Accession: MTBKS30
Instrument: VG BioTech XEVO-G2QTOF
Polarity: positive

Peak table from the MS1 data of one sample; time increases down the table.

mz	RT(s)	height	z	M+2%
130.007	200	2.2e2	-	-
194.056	200	1.7e2	-	-
1014.333	200	1.6e2	-	-
434.238	200	4.6e2	-	-
351.160	200	2.8e2	-	-
515.115	200	2.8e2	-	-
167.105	201	4.7e2	-	-
442.088	201	4.3e2	-	-
515.124	201	2.8e2	-	-
406.204	201	2.4e2	-	-
422.232	201	2.1e2	-	-
532.677	201	1.4e2	-	-
197.117	202	7.7e2	-	-
186.954	202	1.5e2	-	-
173.131	203	5.3e2	-	-
422.202	203	5.2e2	-	-
385.115	203	3.6e2	-	-
181.053	203	1.9e2	-	-
165.092	203	1.6e2	-	-
623.262	203	1.6e2	-	-
383.097	205	6.1e2	-	-
355.113	205	3.9e2	-	-
193.070	205	3.5e2	-	-
604.230	205	2.5e2	-	-
167.141	205	2.4e2	-	-
469.221	205	2.1e2	-	-
207.065	206	5.6e2	-	-
750.317	206	5.3e2	-	-
169.048	206	2.5e2	-	-
212.166	206	1.5e2	-	-
502.206	206	1.4e2	-	-
434.218	206	6.5e2	1	-
468.208	206	4.8e2	-	-
642.294	206	4.5e2	-	-
438.196	206	4.0e2	-	-
822.302	206	2.7e2	-	-
588.263	206	2.7e2	-	-
128.948	206	2.2e2	-	-
127.077	206	1.4e2	-	-
622.272	207	4.8e2	-	-
498.224	207	2.4e2	-	-
603.215	207	1.9e2	-	-
534.249	207	1.9e2	-	-
451.154	207	4.1e2	-	-
130.010	207	1.9e2	-	-
458.255	207	1.9e2	-	-
751.305	207	1.7e2	-	-
201.163	207	6.3e2	-	-
111.019	207	3.4e2	-	-
259.083	207	2.3e2	-	-
515.250	207	1.9e2	-	-
452.166	207	1.9e2	-	-
235.168	207	1.9e2	-	-
143.035	207	1.5e2	-	-
171.991	207	1.5e2	-	-
516.257	207	1.3e2	-	-
183.100	207	1.3e2	-	-
211.132	208	7.1e2	-	-
432.261	208	6.2e2	-	-
369.192	208	3.9e2	-	-
199.148	208	2.3e2	-	-
193.120	208	2.0e2	-	-
161.133	208	5.1e2	-	-
163.106	208	4.2e2	-	-
503.250	208	3.2e2	-	-
145.050	208	3.2e2	-	-
437.101	208	2.1e2	-	-
186.960	208	2.1e2	-	-
433.259	208	2.0e2	-	-
102.014	208	1.9e2	-	-
441.114	208	1.7e2	-	-
822.280	208	1.6e2	-	-
824.328	208	1.4e2	-	-
225.148	209	8.0e2	-	-
135.117	209	4.0e2	-	-
163.062	209	3.9e2	-	-
210.115	209	3.9e2	-	-
388.209	209	3.8e2	-	-
488.273	209	3.7e2	1	-
381.226	209	3.2e2	-	-
151.075	209	3.0e2	-	-
123.079	209	2.3e2	-	-
151.146	209	2.3e2	-	-
429.147	209	1.8e2	-	-
176.072	209	1.4e2	-	-
85.025	209	1.4e2	-	-
405.163	209	1.4e2	-	-
428.250	209	6.9e2	-	-
163.112	209	6.5e2	-	-
594.145	209	3.4e2	-	-
436.097	209	3.0e2	-	-
85.028	209	2.8e2	-	-
488.285	209	2.7e2	-	-
130.963	209	2.6e2	-	-
147.118	209	2.3e2	-	-
595.147	209	2.2e2	-	-
534.232	209	2.0e2	-	-
97.029	209	1.9e2	-	-
435.164	209	1.7e2	-	-
331.108	209	1.4e2	-	-
